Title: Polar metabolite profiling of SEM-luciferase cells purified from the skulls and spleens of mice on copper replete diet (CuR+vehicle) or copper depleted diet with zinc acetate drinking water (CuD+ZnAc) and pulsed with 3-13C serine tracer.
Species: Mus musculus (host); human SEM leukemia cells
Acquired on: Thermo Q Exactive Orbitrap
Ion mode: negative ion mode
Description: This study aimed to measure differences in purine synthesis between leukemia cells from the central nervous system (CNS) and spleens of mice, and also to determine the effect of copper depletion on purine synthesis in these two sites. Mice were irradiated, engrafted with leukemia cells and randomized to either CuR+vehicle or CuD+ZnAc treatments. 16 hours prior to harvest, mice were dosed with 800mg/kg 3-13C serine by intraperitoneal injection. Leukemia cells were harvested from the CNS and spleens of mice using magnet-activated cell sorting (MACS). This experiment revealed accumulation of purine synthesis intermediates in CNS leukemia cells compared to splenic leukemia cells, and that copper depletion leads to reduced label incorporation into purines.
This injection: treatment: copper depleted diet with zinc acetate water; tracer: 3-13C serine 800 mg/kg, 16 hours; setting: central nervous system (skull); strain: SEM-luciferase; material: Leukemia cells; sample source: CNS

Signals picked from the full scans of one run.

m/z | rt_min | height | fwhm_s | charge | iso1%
85.005 | 5.22 | 9.0e5 | 45 | - | -
791.001 | 5.24 | 1.8e6 | 54 | - | -
395.996 | 5.24 | 1.3e6 | 59 | - | -
189.980 | 5.24 | 6.3e5 | 9 | - | -
761.972 | 5.24 | 6.1e5 | 13 | - | -
267.073 | 5.26 | 8.3e5 | 15 | - | -
179.057 | 5.26 | 6.9e5 | 32 | - | -
333.020 | 5.26 | 6.7e5 | 24 | - | -
99.009 | 5.28 | 2.1e6 | 10 | - | -
205.160 | 5.28 | 7.8e5 | 33 | - | -
154.994 | 5.28 | 7.0e5 | 28 | - | -
141.020 | 5.30 | 2.5e6 | 18 | - | -
140.991 | 5.30 | 5.8e5 | 16 | - | -
95.014 | 5.31 | 4.7e5 | 12 | - | -
759.975 | 5.33 | 3.5e6 | 93 | - | -
112.988 | 5.33 | 3.3e6 | 5 | - | -
88.108 | 5.33 | 6.5e5 | 18 | - | -
377.055 | 5.35 | 9.7e5 | 20 | - | -
198.015 | 5.35 | 6.4e5 | 20 | - | -
828.898 | 5.37 | 9.1e5 | 36 | - | -
178.044 | 5.37 | 7.7e5 | 22 | - | -
708.148 | 5.37 | 6.0e5 | 44 | - | -
138.981 | 5.37 | 5.5e5 | 16 | - | -
152.986 | 5.37 | 5.3e5 | 12 | - | -
395.943 | 5.39 | 1.1e6 | 17 | - | -
217.021 | 5.39 | 6.0e5 | 57 | - | -
184.023 | 5.39 | 5.2e5 | 17 | - | -
263.973 | 5.39 | 4.3e5 | 10 | - | -
245.016 | 5.39 | 3.6e5 | 12 | - | -
263.042 | 5.41 | 3.1e6 | 25 | - | -
394.761 | 5.41 | 1.3e6 | 7 | - | -
761.972 | 5.41 | 8.6e5 | 26 | - | -
492.933 | 5.41 | 7.9e5 | 8 | - | -
150.002 | 5.41 | 7.0e5 | 14 | - | -
100.012 | 5.41 | 5.3e5 | 8 | - | -
108.004 | 5.41 | 4.4e5 | 10 | - | -
395.182 | 5.43 | 1.3e6 | 7 | - | -
588.992 | 5.43 | 7.5e5 | 16 | - | -
281.052 | 5.45 | 2.1e6 | 22 | - | -
163.062 | 5.45 | 1.4e6 | 20 | - | -
115.004 | 5.45 | 1.2e6 | 16 | - | -
537.010 | 5.45 | 7.1e5 | 46 | - | -
257.872 | 5.45 | 7.0e5 | 24 | - | -
316.041 | 5.45 | 6.5e5 | 44 | - | -
124.988 | 5.45 | 6.4e5 | 20 | - | -
144.031 | 5.45 | 6.0e5 | 21 | - | -
321.002 | 5.45 | 5.0e5 | 7 | - | -
429.936 | 5.45 | 4.7e5 | 13 | - | -
168.046 | 5.45 | 4.6e5 | 10 | - | -
161.036 | 5.47 | 7.2e5 | 17 | - | -
277.991 | 5.49 | 1.3e6 | 30 | - | -
608.976 | 5.49 | 7.5e5 | 10 | - | -
102.020 | 5.51 | 1.8e6 | 26 | - | -
425.005 | 5.51 | 8.0e5 | 25 | - | -
208.986 | 5.51 | 7.5e5 | 17 | - | -
148.034 | 5.51 | 5.7e5 | 25 | - | -
261.991 | 5.51 | 5.6e5 | 13 | - | -
246.024 | 5.51 | 5.4e5 | 5 | - | -
88.108 | 5.51 | 3.7e5 | 18 | - | -
223.083 | 5.53 | 2.9e6 | 21 | - | -
85.030 | 5.53 | 2.9e6 | 22 | - | -
347.027 | 5.53 | 1.3e6 | 16 | - | -
216.016 | 5.53 | 1.2e6 | 18 | - | -
219.015 | 5.53 | 6.2e5 | 22 | - | -
191.040 | 5.53 | 4.7e5 | 9 | - | -
82.954 | 5.54 | 7.0e5 | 18 | - | -
126.020 | 5.54 | 4.1e5 | 5 | - | -
98.994 | 5.54 | 3.8e5 | 16 | - | -
288.042 | 5.56 | 4.4e6 | 5 | - | -
409.044 | 5.56 | 4.3e6 | 16 | - | -
257.996 | 5.56 | 3.2e6 | 21 | - | -
390.039 | 5.56 | 2.7e6 | 14 | - | -
98.743 | 5.56 | 2.5e6 | 31 | - | -
148.044 | 5.56 | 1.7e6 | 29 | - | -
415.010 | 5.56 | 1.6e6 | 20 | - | -
226.997 | 5.56 | 1.5e6 | 16 | - | -
146.083 | 5.56 | 1.3e6 | 22 | - | -
364.054 | 5.56 | 1.3e6 | 10 | - | -
685.015 | 5.56 | 1.1e6 | 7 | - | -
408.049 | 5.56 | 1.1e6 | 13 | - | -
280.068 | 5.56 | 8.7e5 | 12 | - | -
394.879 | 5.56 | 7.2e5 | 9 | - | -
396.998 | 5.56 | 6.8e5 | 15 | - | -
256.975 | 5.56 | 5.7e5 | 28 | - | -
605.005 | 5.56 | 5.5e5 | 21 | - | -
89.027 | 5.56 | 5.0e5 | 8 | - | -
587.998 | 5.58 | 1.6e6 | 69 | - | -
130.023 | 5.58 | 1.3e6 | 25 | - | -
83.014 | 5.58 | 1.3e6 | 22 | - | -
307.049 | 5.58 | 1.2e6 | 18 | - | -
243.063 | 5.58 | 6.6e5 | 28 | - | -
129.017 | 5.58 | 4.9e5 | 12 | - | -
114.020 | 5.58 | 3.5e5 | 12 | - | -
218.104 | 5.60 | 8.7e5 | 13 | - | -
91.717 | 5.60 | 7.3e5 | 28 | - | -
335.017 | 5.60 | 4.9e5 | 6 | - | -
394.760 | 5.62 | 1.4e6 | 18 | - | -
395.016 | 5.62 | 1.1e6 | 38 | - | -
128.072 | 5.62 | 9.6e5 | 15 | - | -
395.991 | 5.62 | 6.3e5 | 8 | - | -
84.332 | 5.62 | 2.4e5 | 23 | - | -
112.004 | 5.64 | 4.2e5 | 9 | - | -
790.973 | 5.66 | 6.9e5 | 8 | - | -
87.884 | 5.68 | 3.7e6 | 26 | - | -
395.942 | 5.68 | 8.3e5 | 20 | - | -
478.928 | 5.68 | 7.0e5 | 14 | - | -
492.933 | 5.68 | 5.3e5 | 13 | - | -
112.012 | 5.68 | 4.7e5 | 29 | - | -
176.984 | 5.68 | 3.5e5 | 6 | - | -
133.015 | 5.70 | 5.4e5 | 32 | - | -
595.994 | 5.72 | 4.6e5 | 15 | - | -
174.984 | 5.72 | 4.2e5 | 29 | - | -
207.983 | 5.74 | 5.1e5 | 16 | - | -
154.004 | 5.74 | 4.9e5 | 8 | - | -
232.994 | 5.74 | 4.1e5 | 13 | - | -
144.031 | 5.74 | 4.0e5 | 16 | - | -
91.717 | 5.76 | 4.7e5 | 25 | - | -
257.872 | 5.78 | 5.0e5 | 20 | - | -
154.995 | 5.78 | 4.8e5 | 21 | - | -
117.075 | 5.79 | 4.4e6 | 23 | - | -
408.049 | 5.79 | 8.4e5 | 9 | - | -
284.269 | 5.79 | 4.5e5 | 10 | - | -
198.075 | 5.79 | 3.8e5 | 13 | - | -
141.017 | 5.81 | 2.7e6 | 32 | - | -
338.959 | 5.81 | 7.4e5 | 9 | - | -
834.906 | 5.81 | 7.3e5 | 33 | - | -
153.993 | 5.85 | 7.7e5 | 15 | - | -
156.013 | 5.85 | 1.9e5 | 9 | - | -
378.972 | 5.87 | 7.8e5 | 31 | - | -
146.083 | 5.87 | 3.2e5 | 7 | - | -
122.086 | 5.89 | 3.4e6 | 22 | - | -
121.030 | 5.89 | 9.4e5 | 87 | - | -
136.993 | 5.89 | 2.3e5 | 8 | - | -
87.885 | 5.91 | 3.4e6 | 8 | - | -
394.910 | 5.91 | 5.2e5 | 21 | - | -
495.977 | 5.91 | 5.1e5 | 10 | - | -
260.969 | 5.91 | 3.5e5 | 10 | - | -
89.026 | 5.91 | 3.4e5 | 10 | - | -
584.979 | 5.93 | 1.6e6 | 45 | 1 | 27
306.968 | 5.93 | 8.8e5 | 13 | - | -
165.077 | 5.95 | 2.9e6 | 24 | 1 | 9
394.749 | 5.95 | 7.2e5 | 17 | - | -
75.009 | 5.97 | 1.7e6 | 6 | - | -
120.070 | 5.99 | 2.2e6 | 21 | - | -
114.060 | 5.99 | 8.2e5 | 5 | - | -
490.954 | 6.00 | 1.0e6 | 10 | - | -
408.048 | 6.00 | 6.1e5 | 16 | - | -
147.067 | 6.00 | 5.7e5 | 15 | - | -
331.049 | 6.00 | 3.0e5 | 7 | - | -
172.026 | 6.02 | 1.5e6 | 16 | - | -
523.076 | 6.02 | 7.8e5 | 13 | - | -
217.053 | 6.02 | 7.5e5 | 9 | - | -
273.043 | 6.02 | 7.4e5 | 7 | - | -
774.966 | 6.02 | 6.3e5 | 9 | - | -
719.040 | 6.02 | 6.2e5 | 9 | - | -
395.172 | 6.02 | 4.5e5 | 14 | - | -
425.990 | 6.02 | 4.3e5 | 11 | - | -
144.067 | 6.02 | 3.3e5 | 9 | - | -
187.098 | 6.04 | 3.4e6 | 15 | - | -
275.022 | 6.04 | 3.2e6 | 11 | 1 | 10
363.039 | 6.04 | 2.3e6 | 14 | - | -
159.011 | 6.04 | 1.5e6 | 11 | - | -
173.027 | 6.04 | 1.2e6 | 11 | - | -
148.044 | 6.04 | 1.1e6 | 38 | - | -
274.026 | 6.04 | 8.4e5 | 11 | - | -
151.981 | 6.04 | 7.7e5 | 5 | - | -
247.027 | 6.04 | 7.3e5 | 9 | - | -
447.060 | 6.04 | 6.6e5 | 11 | - | -
300.018 | 6.04 | 6.6e5 | 20 | - | -
261.043 | 6.04 | 6.3e5 | 24 | - | -
158.015 | 6.04 | 5.0e5 | 10 | - | -
230.048 | 6.04 | 4.5e5 | 6 | - | -
407.066 | 6.04 | 3.9e5 | 15 | - | -
293.033 | 6.04 | 3.6e5 | 5 | - | -
172.030 | 6.04 | 3.6e5 | 7 | - | -
548.970 | 6.06 | 3.6e6 | 9 | 1 | 29
203.038 | 6.06 | 1.1e6 | 23 | - | -
317.020 | 6.06 | 1.1e6 | 13 | - | -
190.044 | 6.06 | 7.1e5 | 14 | - | -
315.037 | 6.06 | 6.4e5 | 14 | - | -
201.114 | 6.06 | 3.5e5 | 8 | - | -
114.024 | 6.06 | 2.9e5 | 10 | - | -
115.040 | 6.06 | 2.7e5 | 21 | - | -
333.048 | 6.08 | 2.6e6 | 15 | - | -
319.049 | 6.08 | 1.3e6 | 14 | - | -
555.023 | 6.08 | 1.3e6 | 14 | 1 | 29
359.003 | 6.08 | 6.7e5 | 10 | - | -
115.053 | 6.08 | 5.8e5 | 24 | - | -
488.993 | 6.08 | 5.5e5 | 11 | - | -
372.027 | 6.08 | 3.4e5 | 13 | - | -
292.040 | 6.08 | 3.1e5 | 5 | - | -
390.038 | 6.10 | 2.2e6 | 15 | - | -
207.052 | 6.10 | 1.7e6 | 59 | - | -
387.822 | 6.10 | 1.3e6 | 14 | - | -
389.055 | 6.10 | 7.6e5 | 14 | - | -
335.063 | 6.10 | 7.4e5 | 16 | - | -
351.961 | 6.10 | 5.5e5 | 10 | - | -
338.074 | 6.10 | 4.6e5 | 16 | - | -
98.025 | 6.10 | 3.7e5 | 14 | - | -
290.041 | 6.10 | 3.5e5 | 10 | - | -
